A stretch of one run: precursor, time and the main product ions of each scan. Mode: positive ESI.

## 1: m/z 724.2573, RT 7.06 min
mz,intensity
399.073,3
667.201,7
669.199,5
683.234,47
684.240,17
685.230,16
685.436,100
686.231,3
686.440,30

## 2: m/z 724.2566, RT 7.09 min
mz,intensity
359.045,4
399.076,3
435.123,3
667.203,6
683.233,42
684.237,13
685.235,19
685.438,100
686.234,6
686.441,35
687.443,3

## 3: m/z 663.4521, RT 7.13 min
mz,intensity
251.047,10
327.075,6
328.081,6
383.139,39
384.138,12
439.202,40
440.208,19
495.262,100
496.264,26
497.262,11
551.326,47
552.328,18
607.385,26
663.449,5

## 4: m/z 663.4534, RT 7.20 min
mz,intensity
307.108,7
327.082,11
383.139,38
384.150,8
439.204,53
440.204,13
495.263,100
496.274,29
497.274,8
551.329,64
552.328,25
553.325,7
607.394,33
608.389,12

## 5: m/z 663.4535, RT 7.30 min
mz,intensity
251.053,5
327.075,17
383.138,37
439.205,66
440.206,19
495.263,100
496.267,29
497.269,6
551.329,72
552.332,13
553.331,7
607.387,37
608.401,9
663.458,7

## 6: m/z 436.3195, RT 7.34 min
mz,intensity
305.241,3
351.220,5
364.234,3
365.229,2
379.269,2
380.259,11
409.156,2
420.298,5
421.293,2
433.343,3
436.320,100

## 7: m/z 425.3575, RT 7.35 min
mz,intensity
163.030,7
286.182,6
351.232,6
367.336,10
389.416,10
391.254,12
407.294,5
423.326,100

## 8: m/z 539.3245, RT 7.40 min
mz,intensity
211.078,7
270.172,4
287.174,4
385.142,5
441.209,30
442.223,6
495.293,5
497.277,100
498.278,18
499.280,7
501.055,4
532.627,6
537.377,13
539.323,15

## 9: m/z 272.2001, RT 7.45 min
mz,intensity
120.038,9
134.057,9
159.068,41
160.073,11
172.077,18
184.075,32
185.078,17
188.066,14
199.058,9
200.103,8
202.082,11
255.174,11
270.182,5
272.202,100

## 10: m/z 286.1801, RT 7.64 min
mz,intensity
146.063,13
147.066,5
174.048,8
175.059,67
176.069,7
186.052,72
188.072,17
189.063,8
200.066,12
201.075,9
202.082,20
242.158,7
244.126,6
286.179,100

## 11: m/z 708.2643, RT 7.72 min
mz,intensity
299.024,6
333.056,9
383.081,8
433.116,10
445.037,7
636.169,7
651.205,12
653.195,8
667.237,100
668.237,42
669.229,57
670.237,10
685.240,7
687.252,6

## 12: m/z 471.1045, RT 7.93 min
mz,intensity
84.082,7
116.054,8
172.115,100
173.111,10
260.168,9
284.030,13
286.040,12
287.177,25
311.300,48
328.333,15
368.350,48
369.358,12
468.438,22
469.423,13

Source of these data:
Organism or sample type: Pseudomonas aeruginosa
Acquired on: microTOF LC
Sample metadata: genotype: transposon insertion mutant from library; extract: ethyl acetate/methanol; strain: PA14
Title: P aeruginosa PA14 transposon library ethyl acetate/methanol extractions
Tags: proteomics
